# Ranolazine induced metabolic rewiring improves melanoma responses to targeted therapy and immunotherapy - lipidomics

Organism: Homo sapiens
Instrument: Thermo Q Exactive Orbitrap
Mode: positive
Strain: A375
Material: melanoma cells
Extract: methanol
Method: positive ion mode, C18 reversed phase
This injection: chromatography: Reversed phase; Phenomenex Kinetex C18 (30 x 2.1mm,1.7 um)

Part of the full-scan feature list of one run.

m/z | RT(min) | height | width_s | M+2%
441.3082 | 2.18 | 9.5e4 | 5 | -
290.2694 | 2.18 | 9.1e4 | 34 | -
729.4321 | 2.18 | 9.1e4 | 9 | -
399.3266 | 2.18 | 7.6e4 | 11 | -
465.2819 | 2.18 | 7.6e4 | 38 | -
163.0756 | 2.18 | 7.5e4 | 127 | -
443.2258 | 2.18 | 7.4e4 | 32 | -
411.1999 | 2.18 | 7.2e4 | 26 | -
228.1599 | 2.18 | 7.2e4 | 127 | -
177.1276 | 2.18 | 7.1e4 | 48 | -
466.2603 | 2.18 | 7.0e4 | 21 | -
393.3726 | 2.18 | 7.0e4 | 8 | -
367.1728 | 2.18 | 6.9e4 | 29 | -
323.1851 | 2.18 | 6.8e4 | 37 | -
553.4951 | 2.18 | 6.5e4 | 10 | -
563.3185 | 2.18 | 6.4e4 | 35 | -
251.2010 | 2.18 | 6.4e4 | 104 | -
367.3364 | 2.18 | 6.4e4 | 11 | -
301.1646 | 2.18 | 6.3e4 | 46 | -
135.0806 | 2.18 | 6.3e4 | 29 | -
149.0963 | 2.18 | 5.8e4 | 48 | -
243.1230 | 2.18 | 5.7e4 | 25 | -
395.2053 | 2.18 | 5.4e4 | 19 | -
293.1747 | 2.18 | 5.4e4 | 38 | -
525.3026 | 2.18 | 5.3e4 | 11 | -
183.1384 | 2.18 | 5.1e4 | 64 | -
149.1327 | 2.18 | 5.0e4 | 18 | -
131.1182 | 2.18 | 4.8e4 | 23 | -
179.1432 | 2.18 | 4.5e4 | 13 | -
746.5957 | 2.20 | 3.6e5 | 13 | -
394.2227 | 2.20 | 3.2e5 | 46 | -
763.5662 | 2.20 | 3.0e5 | 10 | -
463.3014 | 2.20 | 2.0e5 | 22 | -
418.2596 | 2.20 | 1.6e5 | 47 | -
417.3685 | 2.20 | 1.6e5 | 13 | -
741.6408 | 2.20 | 1.5e5 | 5 | -
399.1778 | 2.20 | 1.2e5 | 32 | -
457.2832 | 2.20 | 9.5e4 | 11 | -
310.3106 | 2.20 | 9.5e4 | 6 | -
255.1593 | 2.20 | 8.8e4 | 49 | -
269.2115 | 2.20 | 7.2e4 | 118 | -
159.1170 | 2.20 | 7.1e4 | 34 | -
565.3341 | 2.20 | 7.1e4 | 46 | -
355.1740 | 2.20 | 7.0e4 | 35 | -
575.3558 | 2.20 | 7.0e4 | 47 | -
297.1696 | 2.20 | 6.9e4 | 47 | -
348.2017 | 2.20 | 6.3e4 | 43 | -
299.1486 | 2.20 | 5.8e4 | 29 | -
205.1226 | 2.20 | 5.6e4 | 20 | -
527.3175 | 2.20 | 5.5e4 | 28 | -
405.2234 | 2.20 | 5.5e4 | 26 | -
551.3191 | 2.20 | 5.4e4 | 33 | -
281.1375 | 2.20 | 5.3e4 | 25 | -
288.1808 | 2.20 | 5.0e4 | 30 | -
165.1276 | 2.20 | 4.7e4 | 11 | -
381.3183 | 2.22 | 1.7e5 | 13 | -
714.6058 | 2.22 | 9.4e4 | 8 | -
195.1019 | 2.22 | 8.7e4 | 67 | -
151.1120 | 2.22 | 7.0e4 | 60 | -
369.2281 | 2.22 | 6.5e4 | 30 | -
249.1850 | 2.22 | 6.2e4 | 10 | -
465.4311 | 2.22 | 6.1e4 | 15 | -
175.1120 | 2.22 | 5.8e4 | 56 | -
199.0967 | 2.22 | 5.8e4 | 53 | -
225.1127 | 2.22 | 5.3e4 | 21 | -
397.2218 | 2.22 | 4.9e4 | 21 | -
355.2117 | 2.22 | 4.7e4 | 20 | -
429.2611 | 2.22 | 4.7e4 | 8 | -
186.1127 | 2.22 | 4.3e4 | 11 | -
239.2008 | 2.22 | 4.2e4 | 9 | -
491.2972 | 2.24 | 1.5e5 | 51 | -
403.2799 | 2.24 | 6.2e4 | 13 | -
466.2759 | 2.26 | 1.4e5 | 15 | -
403.2443 | 2.26 | 1.2e5 | 49 | -
1007.6571 | 2.26 | 1.2e5 | 6 | -
325.2010 | 2.26 | 8.2e4 | 63 | -
311.1857 | 2.26 | 8.2e4 | 52 | -
407.3144 | 2.26 | 7.7e4 | 8 | -
228.2326 | 2.26 | 6.5e4 | 91 | -
295.2273 | 2.26 | 5.8e4 | 75 | -
379.2449 | 2.26 | 5.0e4 | 11 | -
354.2854 | 2.29 | 3.1e5 | 29 | -
433.2549 | 2.29 | 1.6e5 | 49 | -
473.3250 | 2.29 | 1.6e5 | 8 | -
383.3307 | 2.29 | 1.5e5 | 29 | -
729.4681 | 2.29 | 1.4e5 | 6 | -
581.5259 | 2.29 | 1.3e5 | 13 | -
451.2654 | 2.29 | 1.3e5 | 44 | -
507.2921 | 2.29 | 1.1e5 | 46 | -
195.1232 | 2.29 | 9.4e4 | 127 | -
185.1175 | 2.29 | 8.8e4 | 65 | -
187.1445 | 2.29 | 8.5e4 | 139 | -
269.1749 | 2.29 | 8.5e4 | 63 | -
553.3335 | 2.29 | 8.4e4 | 46 | -
431.2757 | 2.29 | 8.1e4 | 51 | -
477.3178 | 2.29 | 7.8e4 | 51 | -
489.3176 | 2.29 | 7.6e4 | 47 | -
966.6297 | 2.29 | 7.2e4 | 6 | -
455.2258 | 2.29 | 7.2e4 | 29 | -
505.2768 | 2.29 | 7.1e4 | 33 | -
